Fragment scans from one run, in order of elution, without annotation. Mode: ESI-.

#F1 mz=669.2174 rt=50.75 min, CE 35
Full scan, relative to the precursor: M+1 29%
311.086 100
339.171 31
651.293 20
327.175 19
639.337 15
313.208 12
325.096 11
309.161 11
324.137 11
295.261 8
609.342 6
621.357 6
280.090 4
294.368 4

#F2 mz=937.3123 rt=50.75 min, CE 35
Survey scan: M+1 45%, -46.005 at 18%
908.281 100
920.599 93
562.136 52
894.429 47
852.086 33
554.622 30
823.146 28
758.552 24
906.235 22
918.745 21
679.963 20
816.217 20
783.036 17
636.879 16

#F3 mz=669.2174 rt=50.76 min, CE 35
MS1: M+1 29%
311.141 100
339.159 27
312.138 20
327.170 19
639.285 17
651.333 16
325.246 14
313.149 11
310.384 11
309.131 10
652.297 9
324.204 9
340.262 9
640.329 7

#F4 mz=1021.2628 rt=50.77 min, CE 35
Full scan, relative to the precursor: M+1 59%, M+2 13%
1003.434 100
935.297 87
817.330 56
417.383 49
933.577 34
1001.514 34
315.200 33
1004.037 29
472.076 22
605.546 21
976.618 21
977.352 16
616.971 12
311.119 12

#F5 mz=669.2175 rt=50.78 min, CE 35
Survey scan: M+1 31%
311.073 100
339.185 26
312.141 17
327.166 16
651.273 15
325.179 13
639.373 12
295.147 9
313.134 9
309.200 7
340.227 7
324.197 7
640.412 6
652.257 5

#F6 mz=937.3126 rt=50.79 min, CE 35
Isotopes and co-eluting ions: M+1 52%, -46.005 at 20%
920.266 100
757.804 71
920.900 71
906.539 70
908.218 63
562.609 60
894.459 59
852.128 54
842.323 52
892.152 45
738.368 43
905.460 42
373.317 37
666.015 32

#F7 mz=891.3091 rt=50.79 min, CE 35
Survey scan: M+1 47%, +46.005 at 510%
695.285 100
843.192 20
873.186 16
533.295 8
485.263 5
515.245 5
339.324 5
327.199 3
337.212 3
371.207 2
341.209 2

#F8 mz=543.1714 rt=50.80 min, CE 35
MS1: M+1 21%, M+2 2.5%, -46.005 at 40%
269.032 100
283.079 48
448.302 26
526.419 23
463.945 22
458.330 21
529.472 18
507.533 18
513.681 18
414.199 17
514.508 16
500.476 14
487.367 13
516.200 13

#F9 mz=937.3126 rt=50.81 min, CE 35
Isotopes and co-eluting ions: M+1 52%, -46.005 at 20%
921.319 100
337.266 72
909.482 61
763.438 52
907.391 39
417.367 35
779.330 30
857.130 27
531.894 25
845.304 22
677.518 22
877.428 19
908.229 19
728.129 18

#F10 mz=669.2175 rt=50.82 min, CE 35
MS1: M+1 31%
311.162 100
312.167 69
340.200 28
313.150 25
652.283 24
640.354 24
339.215 21
328.195 16
327.165 15
325.199 15
326.215 15
641.418 12
296.187 10
314.202 10

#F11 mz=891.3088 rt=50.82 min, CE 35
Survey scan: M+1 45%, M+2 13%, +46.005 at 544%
695.398 100
873.243 18
843.122 17
533.256 8
515.261 6
485.114 5
339.107 4
337.261 3
327.170 3
413.268 3
371.260 2
341.164 2
842.469 2
545.248 2

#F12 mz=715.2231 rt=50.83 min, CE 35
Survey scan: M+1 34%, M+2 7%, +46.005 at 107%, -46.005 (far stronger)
545.228 100
563.249 71
671.281 39
269.179 37
697.535 13
696.079 10
529.692 8
551.118 8
547.223 7
527.669 6
526.993 6
615.329 6
565.439 5
599.627 5

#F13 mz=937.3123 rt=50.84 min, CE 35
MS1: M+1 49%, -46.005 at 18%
808.375 100
758.396 99
907.644 91
921.351 87
852.430 78
562.237 72
310.088 62
909.624 60
631.386 56
875.386 56
757.290 51
821.419 49
853.389 44
895.052 41

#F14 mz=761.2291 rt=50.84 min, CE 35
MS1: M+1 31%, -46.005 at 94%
545.279 100
563.269 47
269.049 28
491.353 11
687.285 8
743.287 8
619.291 4
641.238 3
699.287 3

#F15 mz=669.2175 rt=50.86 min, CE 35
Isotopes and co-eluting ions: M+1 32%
311.142 100
312.154 77
340.172 30
640.347 29
652.276 26
313.165 25
339.199 20
325.226 19
328.255 19
327.174 16
326.285 14
310.292 12
314.185 11
296.190 11

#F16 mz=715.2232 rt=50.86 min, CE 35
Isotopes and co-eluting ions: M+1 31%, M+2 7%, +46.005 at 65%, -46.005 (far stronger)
545.297 100
671.299 99
563.111 69
669.911 43
310.250 39
535.428 38
685.605 29
618.349 28
546.209 26
542.081 22
547.343 22
269.010 21
529.723 17
698.238 17

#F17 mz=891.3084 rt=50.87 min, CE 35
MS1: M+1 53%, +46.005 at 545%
695.370 100
873.189 20
843.121 18
533.210 10
485.161 6
515.173 6
339.178 4
545.349 3
371.111 3
341.211 3
337.131 3
846.292 2
431.280 2
327.186 2

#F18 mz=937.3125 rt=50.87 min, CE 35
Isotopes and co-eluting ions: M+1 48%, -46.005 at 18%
921.411 100
417.022 56
907.252 39
758.119 38
908.290 33
309.074 27
413.919 27
785.087 26
777.140 26
505.109 26
759.367 23
920.148 23
763.341 21
687.496 21

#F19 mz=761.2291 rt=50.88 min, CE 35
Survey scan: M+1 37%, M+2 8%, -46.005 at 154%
545.221 100
563.243 47
269.049 33
491.338 16
687.274 10
743.380 8
619.315 5
699.284 3
641.254 3

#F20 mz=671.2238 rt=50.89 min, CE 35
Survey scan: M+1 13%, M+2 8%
311.180 100
312.118 75
313.193 32
652.283 30
340.201 29
339.242 26
640.371 22
325.182 18
326.176 17
328.218 17
327.158 16
309.267 11
610.263 10
296.181 9

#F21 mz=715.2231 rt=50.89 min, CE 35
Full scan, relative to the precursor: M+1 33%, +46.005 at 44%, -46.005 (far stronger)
545.277 100
511.155 68
563.146 63
269.266 58
697.638 56
215.184 41
597.723 40
670.856 33
535.245 30
353.159 30
309.965 29
641.663 29
696.408 28
245.050 26

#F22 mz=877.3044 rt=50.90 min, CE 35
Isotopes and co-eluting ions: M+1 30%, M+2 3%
567.343 100
309.216 81
747.316 59
859.274 38
275.160 33
601.331 22
566.460 20
257.008 18
291.169 17
746.255 17
308.242 16
858.238 15
549.320 6
600.298 6

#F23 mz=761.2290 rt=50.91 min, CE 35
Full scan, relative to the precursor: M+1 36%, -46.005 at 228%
545.221 100
563.232 54
269.075 40
491.288 19
687.207 9
743.305 7
619.233 6
641.331 4
699.326 3

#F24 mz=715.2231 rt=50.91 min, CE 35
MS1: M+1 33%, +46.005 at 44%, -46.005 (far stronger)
671.519 100
500.413 93
685.851 85
566.280 84
572.109 69
377.148 62
670.316 60
291.168 54
694.963 53
697.504 52
698.220 43
311.285 42
564.078 33
440.323 32

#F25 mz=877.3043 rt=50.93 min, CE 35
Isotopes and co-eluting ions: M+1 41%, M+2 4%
567.275 100
309.090 66
747.333 44
859.341 26
275.169 26
257.114 17
566.209 16
858.672 16
291.252 15
601.290 11
746.327 10
308.009 8
600.186 5
568.328 4

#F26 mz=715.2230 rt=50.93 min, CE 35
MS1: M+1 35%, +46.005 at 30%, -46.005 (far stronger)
686.520 100
545.412 86
671.455 80
672.752 70
669.574 53
227.040 52
519.634 45
698.340 41
620.451 40
337.119 38
697.387 31
556.142 29
309.243 29
701.476 29

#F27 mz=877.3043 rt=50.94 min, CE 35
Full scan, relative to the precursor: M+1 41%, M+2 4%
567.202 100
309.126 63
747.247 36
275.097 28
859.293 26
568.249 17
257.150 11
601.253 10
748.357 7
291.322 7
860.294 6
310.300 5
549.205 4
815.318 4

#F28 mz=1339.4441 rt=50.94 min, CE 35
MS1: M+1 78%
1287.336 100
1321.444 50
1308.892 21
898.145 12

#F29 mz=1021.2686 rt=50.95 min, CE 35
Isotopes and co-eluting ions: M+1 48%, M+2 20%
870.519 100
1003.179 83
1002.576 78
797.184 73
929.115 55
959.591 55
901.689 55
719.569 52
444.848 41
989.419 24

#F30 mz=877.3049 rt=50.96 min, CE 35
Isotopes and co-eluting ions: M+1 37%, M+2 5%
567.347 100
309.184 56
747.298 37
275.170 25
859.256 19
566.239 17
858.382 13
308.185 11
601.253 10
291.150 9
746.169 9
257.100 8
549.231 8
832.379 4

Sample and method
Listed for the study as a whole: Petroselinum crispum, blank sample
Mass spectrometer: LTQ-FT (Thermo Fisher Scientific)
This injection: organism: Petroselinum crispum; treatment: cultivation shelf grown, 15N labeled; tissue: root
Dataset: LC-MS analysis of parsley
